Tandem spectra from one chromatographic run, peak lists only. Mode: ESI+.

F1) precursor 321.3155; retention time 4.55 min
# mz;Int. (%)
55.0584;4
71.0513;3
95.0902;7
111.1193;1
123.1162;6
135.1103;3
220.0979;6
238.1532;12
279.2202;4
303.3008;32
321.3181;100

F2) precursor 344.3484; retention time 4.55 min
# mz;Int. (%)
98.9856;11
152.0656;4
174.9929;9
215.0251;8
233.0403;5
251.0030;8
251.0419;4
327.0062;24
327.0769;100
327.2026;11
344.3481;93

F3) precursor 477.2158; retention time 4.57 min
# mz;Int. (%)
213.1644;4
215.1427;12
223.0513;18
243.1745;4
271.2061;20
279.1144;29
305.0328;17
335.1776;58
361.0960;39
417.1594;100
477.2189;7

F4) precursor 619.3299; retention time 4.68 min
# mz;Int. (%)
184.0682;83
271.2066;34
602.3269;100

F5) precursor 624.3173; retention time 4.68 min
# mz;Int. (%)
223.0490;2
224.0527;3
225.0559;1
272.2091;1
273.2112;1
279.1146;2
280.1155;1
281.1189;2
336.1818;2
337.1839;2
338.1865;1
435.1627;1
454.1234;2
455.1307;4
456.1324;4
510.1870;2
511.1899;12
512.1943;18
567.2559;4
568.2551;14
622.3203;1
624.3174;100

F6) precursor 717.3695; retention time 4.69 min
# mz;Int. (%)
97.0761;100
97.0883;13
184.0737;97
621.3011;79
659.2499;13
659.2662;20
699.5497;20

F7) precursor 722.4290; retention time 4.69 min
# mz;Int. (%)
102.1280;23
509.1823;9
565.2430;6
621.3087;100
722.4217;81

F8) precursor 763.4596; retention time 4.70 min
# mz;Int. (%)
143.1167;29
143.1538;100
616.1801;4
621.3120;5
643.2982;12
703.2975;36
721.3157;5
722.2451;8

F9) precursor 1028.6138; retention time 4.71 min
# mz;Int. (%)
509.1839;6
565.2452;8
621.3083;100
638.3334;35
1028.6152;13

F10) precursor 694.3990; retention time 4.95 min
# mz;Int. (%)
74.0980;7
407.2623;2
579.5339;52
621.2909;2
694.3958;100

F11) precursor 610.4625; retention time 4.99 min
# mz;Int. (%)
165.0905;29
355.0735;11
431.3854;100
504.8424;4
548.7277;4
550.3108;3
550.3406;3
575.4523;5
593.4496;15
610.4683;55

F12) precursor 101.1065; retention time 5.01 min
# mz;Int. (%)
55.0561;8
56.0628;6
56.9820;2
59.0634;37
60.0482;9
60.0606;1
60.0639;2
83.0826;1
84.0904;12
101.1096;100

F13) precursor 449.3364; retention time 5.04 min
# mz;Int. (%)
59.0629;61
449.3391;100

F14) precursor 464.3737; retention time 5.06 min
# mz;Int. (%)
74.0984;45
88.1105;3
165.0443;7
165.0915;3
338.3620;2
343.0148;8
403.3451;4
419.3079;4
423.3114;9
429.0817;4
446.3638;3
447.3327;7
464.3788;100

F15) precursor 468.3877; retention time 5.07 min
# mz;Int. (%)
88.1147;2
89.0614;6
133.0854;9
177.1123;6
195.1210;2
239.1501;6
250.2523;5
283.1745;50
432.4108;2
433.4053;5
450.4319;4
451.3613;19
451.4146;2
451.4386;2
468.3861;100

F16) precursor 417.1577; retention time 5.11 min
# mz;Int. (%)
57.0768;5
88.1166;2
89.1151;4
147.0223;1
147.1136;7
159.0831;4
204.0722;1
215.1367;5
223.0529;9
229.0034;2
279.1067;7
305.0335;7
335.1805;10
361.0854;5
361.1078;20
400.2545;10
417.1598;100

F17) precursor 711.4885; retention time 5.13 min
# mz;Int. (%)
59.0627;16
88.1123;14
89.1145;4
289.1766;4
413.2575;9
455.3030;2
514.4642;3
649.7915;2
651.1342;2
651.3035;2
652.4440;16
711.4833;100

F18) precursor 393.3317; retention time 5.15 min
# mz;Int. (%)
113.1327;2
149.0231;46
150.0271;37
151.0275;25
167.0331;4
168.0354;5
169.0364;2
263.1591;5
280.1546;2
280.1617;2
281.1635;4
375.3588;2
393.3320;100

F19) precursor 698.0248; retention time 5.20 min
# mz;Int. (%)
146.9820;4
514.4594;65
515.4632;54
638.1594;7
638.4518;95
639.4543;100
698.0277;15

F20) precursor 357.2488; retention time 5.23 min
# mz;Int. (%)
59.0633;3
74.0974;1
84.0835;3
88.1146;5
100.1133;2
101.1180;1
102.0947;2
102.1254;1
157.0965;3
162.9464;12
236.2410;12
239.1340;4
255.9719;5
264.2579;3
298.1241;2
318.7106;4
339.2808;1
340.3527;18
348.2421;39
357.2493;100

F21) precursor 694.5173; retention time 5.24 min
# mz;Int. (%)
74.0986;2
184.0757;2
474.4673;10
492.4803;8
493.4902;1
579.5348;45
621.3364;2
654.4182;2
664.9805;7
665.4761;2
694.5123;100

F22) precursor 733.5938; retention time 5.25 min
# mz;Int. (%)
184.0742;15
675.5418;100
733.5895;44

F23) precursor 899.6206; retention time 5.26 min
# mz;Int. (%)
100.1133;5
616.1971;1
638.4457;1
639.4691;1
697.5177;14
698.5244;3
699.5353;2
734.2985;1
795.4875;8
839.4560;1
868.4619;1
899.6143;100

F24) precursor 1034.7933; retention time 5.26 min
# mz;Int. (%)
413.2632;4
514.4586;10
638.4524;30
643.3372;8
644.3152;15
644.3448;8
697.5218;100
697.5689;3
698.5040;3
698.5144;3
698.5312;7
698.5648;3
699.5164;3
1034.7996;15

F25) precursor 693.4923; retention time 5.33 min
# mz;Int. (%)
132.1342;1
163.1101;2
184.0732;7
219.1745;47
240.1365;2
458.3190;2
479.3713;2
526.2075;2
578.5043;2
578.5267;3
582.2368;2
612.2792;2
628.2925;3
633.1788;12
676.3404;3
676.4729;4
693.4868;100

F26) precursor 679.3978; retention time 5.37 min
# mz;Int. (%)
59.0637;6
184.0736;100
185.0759;21
619.1825;4

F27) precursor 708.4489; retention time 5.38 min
# mz;Int. (%)
88.0775;6
88.1133;100
501.4883;6
519.5060;18
524.5080;15
525.5020;36
593.5146;16
621.3395;68
648.4961;17
649.4957;40
691.3483;13
706.1834;13

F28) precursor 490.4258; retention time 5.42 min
# mz;Int. (%)
100.1125;26
165.0901;100
205.1234;4
391.2869;4
429.3722;26
455.3890;4

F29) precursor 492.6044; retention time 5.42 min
# mz;Int. (%)
59.0631;3
60.0816;4
74.0965;3
88.1136;6
100.1125;7
101.1087;7
102.1291;85
149.0146;5
165.0901;28
166.0948;20
167.0940;5
236.2424;3
251.0514;11
307.1102;25
363.1716;52
419.2371;29
429.3718;100
429.4012;5
431.3818;16
475.2957;63
492.6029;26

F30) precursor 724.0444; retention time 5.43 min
# mz;Int. (%)
540.4726;40
541.4760;42
664.4683;65
665.4679;100
724.0380;6

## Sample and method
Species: Homo sapiens
Sample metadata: method: positive mode; material: postmortem serum; clinical group: control (non-SIDS death)
Study: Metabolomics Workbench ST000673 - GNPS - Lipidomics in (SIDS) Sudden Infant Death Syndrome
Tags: Metabolomics Workbench, ST000673, MS analysis
Repository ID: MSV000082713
